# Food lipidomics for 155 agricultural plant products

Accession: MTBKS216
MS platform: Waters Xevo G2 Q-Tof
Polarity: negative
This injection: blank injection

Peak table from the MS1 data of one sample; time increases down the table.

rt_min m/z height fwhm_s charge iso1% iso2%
13.74 195.908 3.3e2 3 - - -
13.74 136.047 2.8e2 1 - - -
13.74 205.937 2.2e2 1 - - -
13.74 221.843 1.8e2 2 - - -
13.74 174.957 1.6e2 3 - - -
13.74 184.915 1.3e2 3 - - -
13.75 130.038 2.3e2 2 - - -
13.75 197.809 3.0e2 5 - - -
13.75 121.040 1.8e2 2 - - -
13.76 322.713 2.9e2 2 - - -
13.76 278.738 2.2e2 4 - - -
13.76 243.899 2.3e2 2 - - -
13.77 255.821 1.4e2 2 - - -
13.77 216.876 2.4e2 2 - - -
13.77 107.024 2.0e2 1 - - -
13.78 136.051 1.5e2 3 - - -
13.78 219.845 4.2e2 2 - - -
13.78 170.882 1.9e2 3 - - -
13.79 178.974 2.2e2 1 - - -
13.79 221.839 2.2e2 2 - - -
13.79 146.941 2.8e2 2 - - -
13.80 162.833 2.3e2 2 - - -
13.81 144.884 2.8e2 3 - - -
13.81 184.918 2.7e2 1 - - -
13.81 322.711 2.4e2 2 - - -
13.81 142.880 1.6e2 5 - - -
13.81 232.766 3.0e2 1 - - -
13.81 174.954 1.9e2 3 - - -
13.82 160.843 3.7e2 2 - - -
13.82 162.839 2.3e2 1 - - -
13.83 122.893 2.3e2 3 - - -
13.83 170.884 2.2e2 4 - - -
13.83 130.043 2.2e2 2 - - -
13.84 144.880 3.5e2 3 - - -
13.84 216.879 3.4e2 1 - - -
13.84 160.847 2.8e2 2 - - -
13.84 168.904 2.5e2 2 - - -
13.84 122.035 1.8e2 1 - - -
13.84 178.978 2.1e2 2 - - -
13.84 148.047 1.5e2 2 - - -
13.85 144.876 3.3e2 1 - - -
13.86 228.975 2.0e2 3 - - -
13.86 199.804 1.3e2 3 - - -
13.86 106.037 1.7e2 1 - - -
13.86 210.949 4.0e2 2 - - -
13.86 195.811 2.2e2 1 - - -
13.86 163.908 2.2e2 2 - - -
13.87 109.038 4.4e2 2 - - -
13.87 136.860 3.8e2 2 - - -
13.87 162.837 2.9e2 3 - - -
13.87 276.745 2.0e2 3 - - -
13.88 322.717 2.8e2 2 - - -
13.88 184.920 1.9e2 3 - - -
13.88 195.910 2.1e2 2 - - -
13.88 134.036 1.4e2 3 - - -
13.89 322.706 2.8e2 2 - - -
13.89 123.054 1.9e2 2 - - -
13.90 178.981 3.0e2 2 - - -
13.90 121.039 2.6e2 1 - - -
13.90 320.718 2.5e2 3 - - -
13.91 195.806 2.8e2 2 - - -
13.91 228.980 2.4e2 2 - - -
13.91 160.841 3.9e2 1 - - -
13.91 206.972 3.1e2 4 - - -
13.91 216.876 2.6e2 2 - - -
13.91 102.945 2.5e2 1 - - -
13.91 276.739 1.9e2 2 - - -
13.92 197.807 3.2e2 6 - - -
13.92 219.844 2.7e2 4 - - -
13.93 143.860 2.6e2 2 - - -
13.93 107.024 2.2e2 2 - - -
13.93 195.904 2.0e2 3 - - -
13.93 137.009 3.4e2 3 - - -
13.93 170.881 2.2e2 3 - - -
13.94 149.911 3.6e2 1 - - -
13.94 146.937 2.6e2 1 - - -
13.94 121.033 2.3e2 1 - - -
13.94 276.744 2.1e2 1 - - -
13.94 214.879 4.2e2 3 - - -
13.94 124.052 1.4e2 2 - - -
13.95 221.843 2.4e2 2 - - -
13.95 136.863 2.2e2 6 - - -
13.95 241.898 2.1e2 2 - - -
13.95 320.719 2.0e2 2 - - -
13.96 243.897 2.7e2 2 - - -
13.96 123.054 2.5e2 1 - - -
13.96 166.911 1.7e2 2 - - -
13.96 206.973 1.6e2 1 - - -
13.96 122.895 1.6e2 2 - - -
13.97 162.838 3.2e2 10 - - -
13.97 219.848 2.1e2 2 - - -
13.98 199.802 4.5e2 2 - - -
13.98 210.947 4.2e2 2 - - -
13.98 144.880 2.6e2 2 - - -
13.98 216.878 2.1e2 1 - - -
13.99 210.951 4.2e2 2 - - -
13.99 134.036 2.7e2 1 - - -
13.99 160.840 3.6e2 8 - - -
13.99 170.884 2.4e2 2 - - -
14.00 143.863 4.5e2 2 - - -
14.01 197.808 3.4e2 2 - - -
14.01 166.904 2.3e2 1 - - -
14.01 134.986 1.5e2 1 - - -
14.01 141.866 3.4e2 4 - - -
14.01 219.843 3.3e2 4 - - -
14.01 136.861 1.5e2 1 - - -
14.01 136.052 1.3e2 2 - - -
14.01 206.970 2.9e2 2 - - -
14.01 320.715 2.6e2 4 - - -
14.02 221.838 3.6e2 2 - - -
14.02 134.033 1.5e2 1 - - -
14.03 203.941 2.4e2 2 - - -
14.03 324.710 1.6e2 2 - - -
14.03 121.036 2.0e2 1 - - -
14.05 195.910 2.5e2 3 - - -
14.05 178.979 2.1e2 2 - - -
14.05 205.935 1.9e2 3 - - -
14.06 146.940 1.7e2 5 - - -
14.06 137.010 2.8e2 3 - - -
14.06 136.865 1.7e2 3 - - -
14.06 184.918 1.6e2 2 - - -
14.07 123.056 2.0e2 8 - - -
14.07 216.879 1.7e2 1 - - -
14.07 130.045 1.4e2 4 - - -
14.07 123.059 1.5e2 2 - - -
14.08 162.840 4.3e2 3 - - -
14.08 219.845 4.2e2 5 - - -
14.08 142.883 2.9e2 2 - - -
14.08 146.966 2.9e2 1 - - -
14.08 221.845 2.4e2 3 - - -
14.09 170.885 2.9e2 3 - - -
14.09 341.052 2.5e2 1 - - -
14.09 106.041 2.3e2 2 - - -
14.09 136.054 1.9e2 1 - - -
14.09 257.816 1.6e2 4 - - -
14.09 203.937 1.4e2 1 - - -
14.10 121.040 1.9e2 4 - - -
14.10 256.953 1.8e2 8 - - -
14.10 207.920 1.5e2 2 - - -
14.10 197.807 3.7e2 5 - - -
14.10 322.714 3.2e2 2 - - -
14.10 102.949 1.5e2 2 - - -
14.11 195.904 3.5e2 6 - - -
14.11 142.879 2.6e2 2 - - -
14.11 276.743 2.2e2 2 - - -
14.11 199.802 1.4e2 2 - - -
14.11 221.836 1.4e2 2 - - -
14.11 166.909 1.3e2 4 - - -
14.12 141.867 4.5e2 3 - - -
14.12 195.814 2.5e2 6 - - -
14.12 203.942 1.8e2 2 - - -
14.12 136.861 2.7e2 2 - - -
14.12 122.895 1.3e2 4 - - -
14.12 341.047 3.1e2 2 - - -
14.12 214.875 2.7e2 2 - - -
14.13 210.947 3.2e2 2 - - -
14.13 160.844 3.1e2 2 - - -
14.13 199.810 1.4e2 2 - - -
14.13 182.926 3.8e2 1 - - -
14.13 144.882 2.0e2 2 - - -
14.13 205.936 2.0e2 2 - - -
14.14 322.707 2.4e2 3 - - -
14.14 170.882 2.5e2 2 - - -
14.14 123.059 1.8e2 1 - - -
14.15 132.872 2.6e2 2 - - -
14.15 195.810 2.6e2 2 - - -
14.15 145.050 1.9e2 1 - - -
14.15 121.040 2.3e2 1 - - -
14.16 245.898 1.8e2 2 - - -
14.16 102.949 1.4e2 3 - - -
14.16 276.740 2.4e2 2 - - -
14.16 120.057 1.7e2 1 - - -
14.17 210.951 4.2e2 2 - - -
14.17 137.008 2.3e2 1 - - -
14.17 122.894 2.2e2 2 - - -
14.17 184.917 1.9e2 2 - - -
14.17 278.736 1.6e2 4 - - -
14.17 243.901 3.6e2 2 - - -
14.17 160.842 2.9e2 5 - - -
14.17 136.860 2.6e2 1 - - -
14.18 206.975 2.5e2 3 - - -
14.19 195.807 3.0e2 3 - - -
14.19 318.719 1.5e2 4 - - -
14.20 123.057 2.0e2 3 - - -
14.20 148.048 2.6e2 2 - - -
14.20 257.817 1.6e2 3 - - -
14.21 106.037 1.7e2 3 - - -
14.21 182.953 1.4e2 3 - - -
14.21 164.836 2.5e2 4 - - -
14.22 102.949 1.8e2 2 - - -
14.22 243.898 3.5e2 1 - - -
14.22 195.904 3.1e2 4 - - -
14.22 203.943 1.6e2 2 - - -
14.22 322.713 3.0e2 3 - - -
14.23 199.805 2.1e2 3 - - -
14.25 219.844 4.2e2 6 - - -
14.25 134.037 1.8e2 4 - - -
14.25 107.024 2.9e2 2 - - -
14.25 221.844 2.0e2 2 - - -
14.25 261.894 1.4e2 5 - - -
